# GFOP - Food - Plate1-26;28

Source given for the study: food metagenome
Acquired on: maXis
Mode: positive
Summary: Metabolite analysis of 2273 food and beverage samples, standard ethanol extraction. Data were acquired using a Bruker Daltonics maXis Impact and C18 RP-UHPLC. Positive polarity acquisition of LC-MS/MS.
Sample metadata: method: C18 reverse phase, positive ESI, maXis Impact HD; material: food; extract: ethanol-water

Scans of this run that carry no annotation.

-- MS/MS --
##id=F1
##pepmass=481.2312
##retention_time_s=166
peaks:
86.0972 : 5 | 110.0712 : 5 | 119.0491 : 4 | 136.0421 : 4 | 136.0759 : 100
137.0798 : 7 | 143.1195 : 24 | 148.0600 : 11 | 276.0890 : 4 | 311.1233 : 13

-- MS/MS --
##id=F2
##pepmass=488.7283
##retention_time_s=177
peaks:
101.0691 : 3 | 120.0813 : 100 | 121.0834 : 8 | 129.0676 : 8 | 140.0820 : 4
158.0939 : 4 | 169.0976 : 4 | 173.0559 : 4 | 175.1209 : 13 | 177.1026 : 13
191.1179 : 5 | 205.0980 : 5 | 219.1152 : 3 | 231.1137 : 4 | 244.0963 : 4
255.1460 : 30 | 256.1507 : 4 | 272.1714 : 14 | 276.1370 : 11 | 288.0848 : 6
326.1824 : 4 | 343.2097 : 22 | 344.2167 : 3 | 359.1196 : 4 | 458.2392 : 14
459.2364 : 3

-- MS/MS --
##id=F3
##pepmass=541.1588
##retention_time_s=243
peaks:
104.0528 : 4 | 120.0447 : 100 | 120.0823 : 9 | 121.0482 : 6 | 121.0663 : 3
127.0400 : 4 | 129.0661 : 4 | 129.1038 : 4 | 136.0763 : 3 | 138.0547 : 15
180.1031 : 4 | 183.1502 : 3 | 196.1443 : 6 | 197.1285 : 6 | 201.1212 : 4
214.1550 : 12 | 224.1401 : 3 | 242.1492 : 3 | 257.1868 : 3 | 263.1387 : 3
264.0868 : 8 | 362.0650 : 9 | 368.2176 : 7

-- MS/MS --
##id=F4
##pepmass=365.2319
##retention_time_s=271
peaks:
120.0801 : 21 | 121.0661 : 6 | 135.0801 : 33 | 143.1202 : 12 | 147.1151 : 9
148.0049 : 52 | 149.1330 : 5 | 161.1008 : 6 | 162.0687 : 5 | 177.1270 : 35
187.1094 : 5 | 191.1437 : 8 | 194.1176 : 15 | 194.1606 : 6 | 219.1386 : 100
220.1423 : 6 | 225.1663 : 7 | 243.1754 : 7 | 269.1946 : 9 | 311.1988 : 5
329.2136 : 16

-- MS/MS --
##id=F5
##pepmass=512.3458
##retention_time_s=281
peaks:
70.0672 : 7 | 72.0831 : 6 | 120.0823 : 5 | 129.1039 : 21 | 136.0764 : 4
157.0956 : 8 | 158.1000 : 4 | 160.1330 : 18 | 183.1520 : 8 | 208.0656 : 5
257.1252 : 6 | 257.1873 : 100 | 258.1845 : 12 | 400.1062 : 5 | 462.2647 : 5

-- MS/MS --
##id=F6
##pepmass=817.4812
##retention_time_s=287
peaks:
120.0821 : 24 | 143.1169 : 11 | 167.0821 : 13 | 171.1143 : 24 | 185.0935 : 29
270.1796 : 23 | 280.1666 : 51 | 298.1762 : 86 | 299.1811 : 16 | 314.1504 : 20
318.1807 : 27 | 332.1613 : 21 | 369.2508 : 23 | 397.2462 : 61 | 398.2500 : 15
417.2518 : 14 | 427.2347 : 18 | 445.2466 : 11 | 450.2726 : 12 | 468.2834 : 15
484.2555 : 16 | 500.3063 : 100 | 501.3079 : 27 | 502.2634 : 10 | 544.3147 : 16
567.3508 : 10 | 587.3514 : 16 | 597.3401 : 32 | 598.3414 : 18 | 615.3492 : 41
616.3523 : 14 | 647.3779 : 30 | 648.3790 : 13 | 714.4141 : 30 | 715.4276 : 18
817.4815 : 37

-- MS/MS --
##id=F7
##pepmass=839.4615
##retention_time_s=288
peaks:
86.0955 : 2 | 227.1062 : 2 | 462.2609 : 2 | 552.2393 : 2 | 821.4437 : 2
839.4620 : 100

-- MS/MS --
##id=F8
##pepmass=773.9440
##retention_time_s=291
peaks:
227.1434 : 3 | 319.2423 : 5 | 337.2526 : 22 | 338.2562 : 5 | 462.2675 : 100
463.2710 : 31 | 464.2684 : 9 | 480.2781 : 29 | 481.2810 : 9 | 498.2885 : 15
499.2913 : 5 | 516.2984 : 5

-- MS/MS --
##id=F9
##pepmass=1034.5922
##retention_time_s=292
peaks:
337.2532 : 11 | 462.2677 : 100 | 463.2710 : 30 | 464.2687 : 8 | 480.2780 : 49
481.2815 : 16 | 482.2795 : 5 | 498.2886 : 34 | 499.2916 : 11 | 500.2899 : 3
516.2989 : 14 | 517.3024 : 4 | 1031.5880 : 9 | 1032.5923 : 6

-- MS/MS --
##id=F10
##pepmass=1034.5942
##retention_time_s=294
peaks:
337.2534 : 11 | 462.2679 : 100 | 463.2711 : 29 | 464.2686 : 9 | 480.2784 : 50
481.2817 : 16 | 482.2794 : 5 | 498.2887 : 34 | 499.2922 : 11 | 500.2897 : 4
516.2994 : 13 | 517.3029 : 4 | 1031.5889 : 9 | 1032.5912 : 6

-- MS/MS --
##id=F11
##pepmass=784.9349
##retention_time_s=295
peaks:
126.0226 : 5 | 148.0046 : 6 | 227.1425 : 3 | 227.1823 : 3 | 319.2421 : 6
337.2543 : 22 | 338.2557 : 7 | 395.2586 : 5 | 413.2690 : 15 | 414.2700 : 4
462.2679 : 100 | 463.2713 : 34 | 464.2692 : 12 | 480.2805 : 27 | 481.2845 : 9
484.2511 : 10 | 485.2566 : 4 | 498.2910 : 9 | 499.2883 : 5 | 502.2590 : 17
503.2630 : 5 | 520.2702 : 27 | 521.2729 : 8 | 538.2826 : 82 | 539.2849 : 27
540.2839 : 10

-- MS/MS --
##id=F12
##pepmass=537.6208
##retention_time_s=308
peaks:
86.0991 : 12 | 87.1038 : 6 | 116.0716 : 5 | 129.1015 : 13 | 136.0756 : 41
148.0043 : 7 | 156.1037 : 7 | 175.1183 : 12 | 183.1157 : 11 | 184.1013 : 6
189.0862 : 5 | 201.1242 : 100 | 202.1272 : 8 | 217.0807 : 20 | 217.1378 : 8
227.1057 : 5 | 229.1143 : 8 | 251.1073 : 13 | 260.1454 : 6 | 269.1276 : 6
279.1000 : 7 | 287.1378 : 7 | 355.2626 : 5 | 360.3150 : 5 | 380.1456 : 14
388.1862 : 6 | 405.2051 : 9 | 518.2937 : 18

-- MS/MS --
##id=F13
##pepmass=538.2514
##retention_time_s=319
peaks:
502.2282 : 4 | 503.2312 : 1 | 504.2283 : 1 | 520.2406 : 14 | 521.2424 : 5
522.2409 : 2 | 529.2483 : 1 | 529.7445 : 1 | 538.2510 : 100

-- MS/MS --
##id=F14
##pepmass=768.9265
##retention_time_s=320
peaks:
126.0205 : 4 | 201.1634 : 5 | 208.0637 : 3 | 321.2568 : 3 | 339.2673 : 5
464.2831 : 100 | 465.2855 : 28 | 466.2884 : 11 | 482.2951 : 5 | 486.2650 : 13
487.2739 : 3 | 502.2322 : 17 | 503.2356 : 4 | 504.2273 : 4 | 504.2741 : 20
505.2759 : 3 | 520.2429 : 4 | 522.2921 : 21 | 523.2895 : 6 | 524.2821 : 3
544.2675 : 3

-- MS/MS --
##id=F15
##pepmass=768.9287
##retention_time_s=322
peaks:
321.2598 : 3 | 399.3334 : 10 | 417.3370 : 8 | 464.2834 : 100 | 465.2868 : 25
466.2838 : 9 | 482.2933 : 11 | 522.2939 : 6 | 569.2480 : 6 | 571.2657 : 14
572.2723 : 5 | 589.2695 : 11 | 590.2740 : 4

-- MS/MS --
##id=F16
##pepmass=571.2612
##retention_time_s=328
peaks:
439.3252 : 1 | 457.3293 : 6 | 458.3348 : 1 | 473.2932 : 1 | 475.3375 : 12
476.3445 : 3 | 477.3500 : 1 | 491.3152 : 1 | 517.2344 : 1 | 535.2411 : 2
536.2374 : 1 | 537.2849 : 1 | 553.2488 : 10 | 554.2522 : 3 | 555.2578 : 1
569.2463 : 1 | 571.2617 : 100

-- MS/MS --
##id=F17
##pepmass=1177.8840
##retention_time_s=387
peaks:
339.2686 : 3 | 357.2795 : 100 | 358.2827 : 27 | 359.2857 : 3 | 375.2898 : 12
376.2933 : 3

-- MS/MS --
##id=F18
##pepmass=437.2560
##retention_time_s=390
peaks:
126.0223 : 100 | 127.0266 : 4 | 128.0139 : 4 | 135.1176 : 5 | 149.1328 : 3
183.0439 : 64 | 184.0454 : 6 | 185.0380 : 4 | 219.2098 : 7 | 237.2241 : 19
238.2247 : 5 | 266.2496 : 26 | 267.2506 : 8 | 294.2435 : 5 | 312.2477 : 4
437.2499 : 21

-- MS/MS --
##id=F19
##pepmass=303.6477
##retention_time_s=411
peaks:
86.0980 : 6 | 91.0535 : 7 | 104.1069 : 16 | 112.9905 : 12 | 115.0552 : 5
118.9246 : 5 | 125.0002 : 25 | 131.0029 : 15 | 136.9318 : 12 | 139.0326 : 9
149.0126 : 13 | 150.0182 : 5 | 150.0401 : 5 | 154.9424 : 14 | 162.9457 : 12
172.9506 : 14 | 180.9565 : 22 | 181.0271 : 8 | 184.0741 : 100 | 185.0795 : 6
190.9638 : 7 | 198.9667 : 21 | 210.9702 : 11 | 216.9789 : 26 | 228.9751 : 6
240.0990 : 5 | 244.0314 : 5 | 246.9893 : 6 | 258.0431 : 6

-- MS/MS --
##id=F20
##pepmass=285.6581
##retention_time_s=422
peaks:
104.1076 : 47 | 112.9931 : 23 | 118.9214 : 10 | 124.9986 : 29 | 130.9986 : 20
136.9322 : 34 | 139.0317 : 9 | 149.0156 : 16 | 154.9428 : 20 | 162.9468 : 19
166.0643 : 10 | 167.0221 : 16 | 172.9534 : 28 | 180.9599 : 23 | 184.0742 : 100
185.0770 : 16 | 190.9643 : 12 | 198.9704 : 30 | 210.9699 : 9 | 216.9776 : 23
228.9758 : 13 | 244.0264 : 10

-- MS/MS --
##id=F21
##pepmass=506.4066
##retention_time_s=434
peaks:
104.1078 : 58 | 105.1105 : 3 | 125.0005 : 2 | 132.1020 : 18 | 168.0786 : 7
184.0741 : 42 | 185.0777 : 2 | 445.2701 : 3 | 506.4059 : 100

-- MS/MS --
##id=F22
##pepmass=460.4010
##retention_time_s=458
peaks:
144.1001 : 2 | 166.5464 : 2 | 460.4008 : 100

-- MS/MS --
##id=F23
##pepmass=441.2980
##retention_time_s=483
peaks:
286.9728 : 3 | 367.1912 : 4 | 441.2980 : 100

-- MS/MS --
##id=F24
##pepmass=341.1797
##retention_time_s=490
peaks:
123.0149 : 4 | 141.0244 : 3 | 148.0029 : 2 | 166.0167 : 2 | 171.0331 : 2
183.0355 : 5 | 189.0450 : 3 | 195.0667 : 2 | 201.0433 : 4 | 202.0537 : 3
203.0580 : 3 | 205.0578 : 2 | 207.0580 : 3 | 211.0607 : 2 | 215.0526 : 2
219.0537 : 2 | 223.0657 : 4 | 229.0768 : 5 | 241.0759 : 5 | 285.1147 : 2
339.1651 : 3 | 341.1794 : 100

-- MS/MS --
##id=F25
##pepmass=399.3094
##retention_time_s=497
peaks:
339.2221 : 10 | 357.2332 : 5 | 358.2350 : 3 | 399.3098 : 100

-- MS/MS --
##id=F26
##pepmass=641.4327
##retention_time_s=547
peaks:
171.0131 : 5 | 236.9527 : 6 | 641.4338 : 100

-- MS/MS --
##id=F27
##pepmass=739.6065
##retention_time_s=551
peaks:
184.0389 : 4 | 184.0741 : 100 | 185.0769 : 15 | 186.0756 : 5 | 337.1028 : 14
381.3023 : 9 | 599.5043 : 5 | 603.5317 : 6 | 736.5732 : 5

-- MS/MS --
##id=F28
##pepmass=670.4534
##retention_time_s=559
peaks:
175.1330 : 5 | 184.0766 : 5 | 667.4045 : 11 | 668.4033 : 5 | 670.4540 : 100

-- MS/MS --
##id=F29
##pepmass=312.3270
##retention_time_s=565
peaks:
88.0765 : 11 | 312.3270 : 100

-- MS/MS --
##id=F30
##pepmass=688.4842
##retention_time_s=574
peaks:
99.0813 : 4 | 117.0927 : 6 | 125.0016 : 5 | 175.1318 : 6 | 184.0400 : 5
184.0739 : 100 | 185.0770 : 4 | 186.1223 : 4 | 282.2826 : 7 | 300.2911 : 10
318.3026 : 7 | 331.2094 : 4 | 389.2524 : 6 | 447.2917 : 5 | 492.4825 : 7
510.4869 : 26 | 511.4856 : 7 | 528.5008 : 15 | 529.5098 : 4 | 563.3702 : 5
621.4259 : 8

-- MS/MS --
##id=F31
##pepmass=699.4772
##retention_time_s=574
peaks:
184.0734 : 28 | 339.2926 : 14 | 340.2902 : 4 | 384.3322 : 4 | 558.5286 : 3
699.4758 : 100

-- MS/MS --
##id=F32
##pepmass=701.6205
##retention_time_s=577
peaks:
105.0730 : 4 | 131.0880 : 4 | 145.1028 : 5 | 184.0737 : 34 | 265.2525 : 4
279.2680 : 4 | 313.2752 : 5 | 339.2906 : 20 | 340.2930 : 6 | 355.3047 : 11
364.2665 : 3 | 367.2957 : 4 | 384.3269 : 100 | 385.3300 : 27 | 386.3383 : 5
401.3521 : 50 | 402.3550 : 16 | 665.5952 : 32 | 666.6006 : 19 | 667.5986 : 4
698.4702 : 23 | 698.9736 : 17 | 699.4785 : 27 | 699.9796 : 19

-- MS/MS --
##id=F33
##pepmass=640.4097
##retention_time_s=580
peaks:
639.3704 : 5 | 640.4097 : 100

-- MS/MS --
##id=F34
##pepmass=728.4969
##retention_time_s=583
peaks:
184.0741 : 81 | 185.0792 : 4 | 337.2747 : 3 | 339.2892 : 33 | 340.2943 : 10
390.2740 : 7 | 587.5377 : 4 | 588.5613 : 3 | 728.4987 : 100

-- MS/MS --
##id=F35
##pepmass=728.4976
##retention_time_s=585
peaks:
125.0039 : 3 | 184.0744 : 96 | 292.3080 : 3 | 337.1100 : 5 | 339.2901 : 46
340.2905 : 10 | 390.2798 : 11 | 391.2850 : 3 | 587.5493 : 5 | 728.4977 : 100

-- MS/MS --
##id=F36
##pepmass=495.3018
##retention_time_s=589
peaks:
184.0713 : 11 | 242.2867 : 12 | 270.3172 : 18 | 492.5493 : 29 | 493.5497 : 13
495.3024 : 100

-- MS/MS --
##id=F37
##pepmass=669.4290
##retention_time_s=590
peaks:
184.0742 : 48 | 622.0291 : 5 | 646.4285 : 8 | 646.9418 : 7 | 667.4019 : 18
669.4281 : 100

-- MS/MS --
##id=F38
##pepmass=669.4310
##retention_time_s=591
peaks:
184.0219 : 6 | 184.0469 : 5 | 184.0735 : 43 | 264.2703 : 7 | 311.2975 : 5
622.0264 : 7 | 646.4213 : 8 | 667.4044 : 23 | 669.4314 : 100

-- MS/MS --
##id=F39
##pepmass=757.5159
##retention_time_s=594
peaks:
184.0740 : 100 | 185.0782 : 3 | 757.5170 : 19

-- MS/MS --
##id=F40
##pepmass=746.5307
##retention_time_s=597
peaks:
115.0764 : 3 | 117.0905 : 6 | 157.1054 : 7 | 184.0317 : 3 | 184.0743 : 100
185.0786 : 7 | 186.1253 : 4 | 195.0024 : 6 | 282.2840 : 5 | 308.2975 : 4
313.2020 : 3 | 331.2081 : 6 | 341.3040 : 4 | 389.2501 : 5 | 445.2776 : 4
447.2912 : 9 | 505.3373 : 7 | 554.5144 : 7 | 563.3732 : 5 | 564.3912 : 3
572.5186 : 3 | 603.5324 : 8 | 604.5307 : 4 | 605.5516 : 49 | 606.5518 : 20
607.5594 : 6 | 621.4194 : 6 | 622.4296 : 4 | 679.4627 : 7 | 737.5067 : 4
744.8334 : 3
